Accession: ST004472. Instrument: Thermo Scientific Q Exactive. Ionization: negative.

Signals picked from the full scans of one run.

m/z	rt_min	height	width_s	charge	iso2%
89.024	12.29	6.6e5	4	-	-
105.989	12.29	5.5e5	6	-	-
222.941	12.29	2.2e5	16	-	-
117.999	12.29	1.8e5	23	-	-
243.090	12.29	1.6e5	30	-	-
123.004	12.29	1.6e5	14	-	-
89.015	12.29	1.3e5	21	-	-
104.034	12.29	6.4e5	36	-	-
135.048	12.29	2.4e5	36	-	-
117.038	12.30	8.7e5	36	-	-
219.037	12.30	1.5e5	37	-	-
309.132	12.30	1.2e5	21	-	-
179.056	12.30	6.5e5	38	-	-
134.047	12.30	6.1e5	2	-	-
73.029	12.30	4.5e5	7	-	-
119.976	12.31	5.6e5	10	-	-
156.027	12.31	1.3e5	9	-	-
125.018	12.32	4.6e5	8	-	-
183.060	12.32	2.4e5	31	-	-
74.999	12.32	6.4e5	4	-	-
105.072	12.32	1.5e5	17	-	-
135.030	12.33	3.2e5	2	-	-
125.052	12.33	1.2e5	37	-	-
131.044	12.33	6.2e5	5	-	-
135.045	12.33	2.6e5	7	-	-
152.046	12.33	1.4e5	18	-	-
223.056	12.34	6.5e5	2	-	-
87.027	12.34	3.5e5	5	-	-
212.068	12.34	2.1e5	34	-	-
134.047	12.35	5.3e5	2	-	-
148.051	12.35	5.3e5	10	-	-
228.081	12.35	4.1e5	25	-	-
76.039	12.35	3.2e5	9	-	-
125.018	12.35	4.1e5	3	1	-
83.025	12.37	3.9e5	7	-	-
135.030	12.37	2.9e5	11	-	-
414.164	12.37	1.7e5	18	-	-
91.031	12.38	8.2e5	8	-	-
146.966	12.38	3.6e5	3	-	-
133.014	12.38	1.1e5	14	-	-
114.056	12.39	2.8e5	7	-	-
77.015	12.39	1.8e5	43	-	-
74.999	12.40	5.2e5	2	-	-
143.107	12.40	3.3e5	106	-	-
376.066	12.40	1.6e5	8	-	-
87.027	12.41	3.0e5	3	-	-
74.003	12.42	1.6e5	6	-	-
105.003	12.42	1.4e5	12	-	-
247.948	12.42	1.2e5	9	-	-
74.999	12.42	4.6e5	4	-	-
83.025	12.42	4.0e5	2	-	-
135.045	12.42	2.5e5	82	-	-
244.975	12.42	2.5e5	7	-	-
221.160	12.44	4.1e5	10	-	-
158.082	12.44	1.1e5	75	-	-
156.027	12.45	1.2e5	8	-	-
184.993	12.45	5.0e5	4	-	-
220.945	12.45	2.8e5	4	-	-
112.040	12.45	2.1e5	8	-	-
200.020	12.46	9.4e5	7	-	-
74.999	12.46	3.6e5	6	-	-
185.154	12.47	4.3e5	3	-	-
362.102	12.47	2.4e5	8	-	-
156.030	12.47	2.1e5	8	-	-
102.056	12.48	3.0e5	25	-	-
92.007	12.48	1.7e5	6	-	-
227.086	12.49	3.2e5	54	-	-
98.007	12.49	2.4e5	28	-	-
207.051	12.50	5.8e5	7	-	-
116.972	12.50	3.0e5	59	-	-
224.023	12.51	7.2e5	9	1	6
220.950	12.51	2.3e5	3	-	-
125.018	12.52	4.9e5	24	1	-
185.155	12.52	3.2e5	4	-	-
92.928	12.52	1.5e5	16	-	-
94.925	12.52	1.1e5	14	-	-
221.155	12.57	1.1e5	6	-	-
152.986	12.57	1.8e5	11	-	-
119.947	12.60	2.5e5	13	-	-
261.067	12.63	1.3e5	27	-	-
102.056	12.64	4.4e5	20	1	-
115.076	12.66	2.6e5	49	-	-
259.129	12.68	4.2e5	17	-	-
229.991	12.69	3.7e5	13	-	-
145.071	12.69	2.7e5	3	-	-
144.960	12.69	1.8e5	6	-	-
253.086	12.70	3.2e5	10	1	-
166.996	12.72	2.1e5	14	-	-
332.992	12.72	1.4e5	8	-	-
370.108	12.72	1.4e5	9	-	-
304.061	12.73	3.3e5	14	-	-
330.020	12.76	2.3e5	10	-	-
513.074	12.76	1.3e5	6	-	-
491.093	12.76	1.3e5	6	1	-
303.001	12.76	1.2e5	12	-	-
144.959	12.76	2.3e5	5	-	-
327.046	12.76	1.7e5	9	-	-
97.049	12.76	1.7e5	9	-	-
413.046	12.76	1.1e5	8	-	-
166.014	12.78	3.0e5	11	-	-
145.069	12.79	2.0e5	2	-	-
269.002	12.81	3.8e5	11	-	-
320.073	12.84	1.4e5	8	-	-
159.030	12.86	9.0e5	11	1	-
290.088	12.87	2.0e5	8	1	-
235.953	12.90	4.1e5	22	-	-
76.970	12.91	1.1e5	50	-	-
161.045	12.96	4.7e5	10	-	-
92.928	12.96	3.7e5	1	-	-
119.947	12.96	3.2e5	11	-	-
208.934	12.96	2.6e5	9	-	-
96.969	12.96	2.4e5	59	-	-
94.925	12.96	2.4e5	1	-	-
250.981	12.96	2.2e5	17	-	-
173.004	12.96	2.2e5	1	-	-
226.996	12.96	1.8e5	1	-	-
210.931	12.96	1.1e5	1	-	-
121.944	12.96	1.1e5	11	-	-
309.040	12.98	2.5e5	8	-	-
376.066	12.98	1.7e5	6	-	-
254.015	12.99	1.4e5	24	-	-
362.102	13.00	1.7e5	8	-	-
99.006	13.01	2.5e5	62	-	-
192.990	13.01	1.7e5	12	-	-
131.046	13.01	1.6e5	9	-	-
114.964	13.05	2.1e5	6	-	-
190.015	13.05	1.6e5	21	-	-
359.124	13.05	1.1e5	12	-	-
224.023	13.08	4.8e5	9	-	-
278.000	13.08	4.3e5	21	1	8
320.047	13.08	2.0e5	21	-	-
140.964	13.08	1.2e5	22	-	-
172.958	13.08	1.1e5	41	-	-
253.086	13.10	5.0e5	9	-	-
152.986	13.14	2.1e5	10	-	-
136.891	13.14	2.0e5	60	-	-
229.991	13.17	5.2e5	10	-	-
145.071	13.17	5.1e5	8	1	-
144.959	13.17	4.5e5	5	-	-
166.996	13.17	1.8e5	9	-	-
151.018	13.17	1.8e5	18	-	-
227.936	13.17	1.5e5	9	-	-
114.936	13.17	1.4e5	45	-	-
100.992	13.17	1.1e5	5	-	-
332.992	13.19	3.6e5	6	-	-
269.002	13.19	3.5e5	10	-	-
140.088	13.19	1.5e5	7	-	-
313.017	13.19	1.4e5	6	-	-
207.081	13.19	1.2e5	6	-	-
83.025	13.22	7.5e5	69	-	-
78.035	13.22	1.9e5	8	-	-
159.066	13.22	1.6e5	12	-	-
101.056	13.22	1.5e5	8	-	-
144.958	13.24	4.1e5	6	-	-
202.072	13.24	3.2e5	9	-	-
277.049	13.24	2.4e5	9	-	-
100.991	13.24	1.1e5	6	-	-
239.014	13.24	1.1e5	8	-	-
118.011	13.26	4.9e5	4	-	-
194.965	13.26	1.3e5	15	-	-
249.052	13.27	3.6e5	9	-	-
201.071	13.27	3.2e5	24	-	-
114.965	13.27	2.9e5	11	-	-
153.981	13.27	2.6e5	9	-	-
280.028	13.27	2.5e5	24	-	-
245.114	13.27	2.0e5	14	-	-
188.139	13.27	2.0e5	4	-	-
122.975	13.27	1.6e5	26	-	-
273.034	13.27	1.4e5	7	-	-
99.045	13.27	1.1e5	9	-	-
187.061	13.27	1.1e5	17	-	-
187.973	13.30	1.9e5	7	-	-
234.062	13.30	1.6e5	7	-	-
301.129	13.30	1.2e5	19	1	34
356.171	13.30	1.2e5	17	-	-
322.095	13.30	1.1e5	16	-	-
259.091	13.32	8.9e5	9	1	-
200.054	13.32	8.9e5	16	1	-
203.028	13.32	8.7e5	9	1	-
119.976	13.32	5.5e5	21	-	-
304.134	13.32	3.3e5	12	-	-
165.040	13.32	2.1e5	30	-	-
237.109	13.32	1.8e5	7	-	-
398.123	13.32	1.6e5	13	-	-
260.062	13.32	1.5e5	16	-	-
188.137	13.32	1.4e5	7	-	-
175.061	13.32	1.1e5	20	-	-
86.025	13.34	2.8e5	24	-	-
119.048	13.34	1.9e5	15	-	-
176.009	13.34	1.8e5	13	-	-
374.094	13.34	1.7e5	11	-	-
292.016	13.34	1.7e5	11	-	-
231.087	13.34	1.5e5	12	-	-
195.137	13.34	1.4e5	23	-	-
334.063	13.34	1.1e5	12	-	-
189.076	13.34	1.1e5	15	-	-
302.045	13.37	3.0e5	17	1	20
116.928	13.37	2.0e5	17	-	-
191.019	13.37	1.9e5	38	-	-
114.936	13.37	1.4e5	20	-	-
140.962	13.37	1.2e5	14	-	-
316.140	13.37	1.2e5	14	-	-
115.040	13.39	6.9e5	81	1	-
134.894	13.39	6.7e5	60	-	-
132.868	13.39	5.8e5	9	-	-
231.098	13.39	4.4e5	8	1	9
145.050	13.39	4.3e5	10	-	-
273.052	13.39	3.6e5	7	-	-
123.902	13.39	3.5e5	31	-	-
134.865	13.39	3.4e5	9	-	-
148.991	13.39	2.6e5	7	-	-
202.026	13.39	2.2e5	47	-	-
207.081	13.39	1.7e5	7	-	-
79.957	13.39	1.7e5	24	-	-
136.863	13.39	1.5e5	9	-	-
224.803	13.39	1.4e5	10	-	-
125.900	13.39	1.3e5	15	-	-
118.092	13.41	5.9e5	9	-	-
202.072	13.41	4.4e5	8	1	-
217.003	13.41	2.7e5	44	-	-
308.098	13.41	2.3e5	14	1	-
207.073	13.41	1.4e5	14	-	-
141.070	13.41	1.2e5	22	-	-
173.045	13.41	1.2e5	21	-	-
331.071	13.43	1.1e5	9	-	-
118.011	13.45	4.0e5	11	-	-
171.066	13.45	1.2e5	23	-	-
273.034	13.45	1.2e5	6	-	-
170.045	13.47	6.5e5	7	1	-
288.109	13.47	5.3e5	10	1	-
230.039	13.47	1.9e5	7	-	-
135.030	13.47	1.6e5	31	-	-
100.077	13.47	1.6e5	6	-	-
286.102	13.47	1.6e5	7	-	-
88.004	13.47	1.2e5	52	-	-
191.056	13.47	1.2e5	22	-	-
136.991	13.47	1.1e5	13	-	-
244.113	13.49	7.2e5	63	-	-
92.975	13.49	3.7e5	35	-	-
259.057	13.49	2.3e5	13	-	-
117.059	13.49	1.6e5	9	-	-
208.057	13.49	1.5e5	8	-	-
290.124	13.49	1.4e5	12	-	-
156.027	13.49	1.3e5	15	-	-
275.113	13.49	1.1e5	19	-	-
256.082	13.51	8.2e5	7	1	-
250.992	13.51	6.2e5	6	-	-
138.970	13.51	4.7e5	9	-	-
130.998	13.51	4.5e5	19	-	-
165.947	13.51	3.4e5	14	-	-
313.113	13.51	3.0e5	7	-	-
74.004	13.51	2.2e5	17	-	-
167.043	13.51	1.3e5	9	-	-
302.124	13.51	1.2e5	13	-	-
168.103	13.51	1.2e5	6	-	-
784.149	13.53	9.0e5	8	1	8
129.019	13.53	8.9e5	9	1	-
99.009	13.53	3.4e5	9	-	-
367.056	13.53	2.9e5	8	-	-
174.040	13.53	2.8e5	8	-	-
355.018	13.53	2.4e5	5	-	-
336.050	13.53	2.4e5	9	-	-
103.040	13.53	2.4e5	15	-	-
193.065	13.53	1.4e5	7	-	-
85.029	13.53	1.3e5	26	-	-
189.088	13.53	1.3e5	12	-	-
522.026	13.53	1.2e5	4	-	-
227.065	13.55	4.7e5	12	-	-
471.082	13.55	3.6e5	5	-	-
74.004	13.55	3.2e5	10	-	-
177.040	13.55	3.2e5	17	-	-
231.062	13.55	2.9e5	8	-	-
347.102	13.55	2.8e5	10	-	-
260.058	13.55	2.5e5	7	-	-
111.020	13.55	2.5e5	74	-	-
235.991	13.55	1.7e5	10	-	-
236.987	13.57	6.3e5	12	-	-
145.007	13.57	5.1e5	12	1	-
438.082	13.57	2.6e5	9	-	-
125.035	13.57	2.1e5	14	-	-
314.097	13.57	2.1e5	9	-	-
94.972	13.57	1.8e5	58	-	-
258.073	13.57	1.7e5	9	-	-
167.011	13.57	1.6e5	6	-	-
324.050	13.57	1.5e5	8	-	-
291.131	13.57	1.4e5	10	-	-
286.050	13.57	1.1e5	10	-	-
260.071	13.57	1.1e5	8	-	-
92.034	13.60	6.3e5	24	-	-
249.055	13.60	5.8e5	10	-	-
166.082	13.60	4.9e5	10	-	-
664.116	13.60	4.8e5	9	1	-
279.034	13.60	3.0e5	14	-	-
101.072	13.60	2.8e5	12	-	-
109.040	13.60	1.8e5	9	-	-
122.067	13.60	1.7e5	9	-	-
229.011	13.60	1.6e5	7	-	-
107.025	13.60	1.2e5	11	-	-
72.993	13.63	8.5e5	8	-	-
305.911	13.63	6.7e5	8	-	-
337.058	13.63	4.7e5	8	-	-
262.093	13.63	3.7e5	11	-	-
808.116	13.63	3.6e5	8	1	-
635.142	13.63	3.1e5	10	-	-
74.045	13.63	2.8e5	17	-	-
245.046	13.63	2.5e5	8	-	-
115.042	13.63	1.7e5	14	-	-
131.046	13.63	1.4e5	10	-	-
186.038	13.63	1.3e5	20	-	-
595.203	13.63	1.2e5	7	-	-
243.110	13.63	1.1e5	8	-	-
394.135	13.66	3.7e5	10	-	-
290.982	13.66	2.5e5	8	-	-
382.099	13.66	2.2e5	10	-	-
274.025	13.66	2.1e5	10	-	-
280.013	13.66	2.0e5	8	-	-
455.096	13.66	1.8e5	6	-	-
475.111	13.66	1.5e5	11	-	-
386.969	13.66	1.4e5	5	-	-
364.118	13.66	1.4e5	7	-	-
386.033	13.68	7.7e5	8	-	-
147.043	13.68	6.4e5	8	-	-
521.132	13.68	5.9e5	8	-	-
288.066	13.68	5.0e5	11	-	-
104.002	13.68	4.0e5	7	-	-
254.078	13.68	3.8e5	8	-	-
563.178	13.68	3.4e5	11	-	-
228.049	13.68	2.9e5	8	-	-
267.072	13.68	2.6e5	10	-	-
315.081	13.68	2.3e5	8	-	-
383.114	13.68	2.2e5	14	-	-
228.036	13.68	2.1e5	8	-	-
611.144	13.68	2.1e5	11	-	-
199.055	13.68	2.1e5	8	-	-
210.088	13.68	2.1e5	8	-	-
228.099	13.68	2.0e5	8	-	-
920.242	13.68	1.7e5	7	-	-
218.103	13.68	1.2e5	29	-	-
136.024	13.71	6.8e5	14	-	-
403.148	13.71	5.9e5	9	-	-
651.115	13.71	5.2e5	11	-	-
104.068	13.71	4.0e5	16	-	-
383.051	13.71	4.0e5	11	2	-
168.027	13.71	3.9e5	14	-	-
766.107	13.71	3.4e5	8	1	-
102.088	13.71	2.5e5	10	-	-
128.081	13.71	2.5e5	11	-	-
293.099	13.71	2.4e5	6	-	-
129.067	13.71	1.9e5	9	-	-
102.023	13.71	1.8e5	9	-	-
88.988	13.71	1.5e5	11	-	-
289.177	13.71	1.2e5	10	-	-
160.007	13.71	1.1e5	9	-	-
306.242	13.73	7.7e5	6	-	-
491.085	13.73	7.3e5	6	-	-
156.927	13.73	2.8e5	6	-	-
361.138	13.73	2.1e5	12	-	-
563.123	13.73	2.0e5	6	-	-
114.964	13.73	1.9e5	11	-	-
399.045	13.73	1.3e5	8	-	-
78.958	13.73	1.2e5	16	-	-
245.114	13.73	1.2e5	8	-	-
289.044	13.76	4.8e5	8	-	-
276.108	13.76	3.8e5	9	-	-
104.001	13.76	3.6e5	13	-	-
529.041	13.76	2.3e5	6	-	-
292.072	13.76	2.2e5	11	-	-
369.010	13.76	1.7e5	8	-	-
114.019	13.76	1.5e5	15	-	-
327.000	13.76	1.3e5	6	-	-
440.132	13.78	7.4e5	9	1	-
142.051	13.78	3.6e5	9	-	-
130.051	13.78	3.0e5	16	-	-
100.040	13.78	3.0e5	16	-	-
401.528	13.78	2.0e5	7	-	-
116.035	13.78	1.4e5	9	-	-
180.078	13.78	1.4e5	7	-	-
175.036	13.78	1.2e5	6	-	-
85.999	13.81	6.1e5	11	-	-
414.093	13.81	5.8e5	7	-	-
230.007	13.81	4.8e5	11	-	-
110.072	13.81	4.7e5	13	-	-
379.955	13.81	2.9e5	13	-	-
106.039	13.81	2.4e5	16	-	-
119.976	13.81	2.3e5	6	-	-
335.065	13.81	1.9e5	11	-	-
136.088	13.81	1.8e5	6	-	-
145.098	13.81	1.8e5	8	-	-
336.050	13.81	1.7e5	11	-	-
478.087	13.81	1.5e5	6	-	-
140.012	13.81	1.4e5	7	-	-
118.093	13.81	1.3e5	6	-	-
105.032	13.81	1.3e5	16	-	-
132.080	13.81	1.2e5	7	-	-
215.046	13.81	1.1e5	12	-	-
93.046	13.83	7.6e5	9	-	-
381.988	13.83	7.4e5	12	1	20
304.115	13.83	6.0e5	16	1	-
281.107	13.83	5.9e5	15	-	-
442.009	13.83	5.0e5	14	-	-
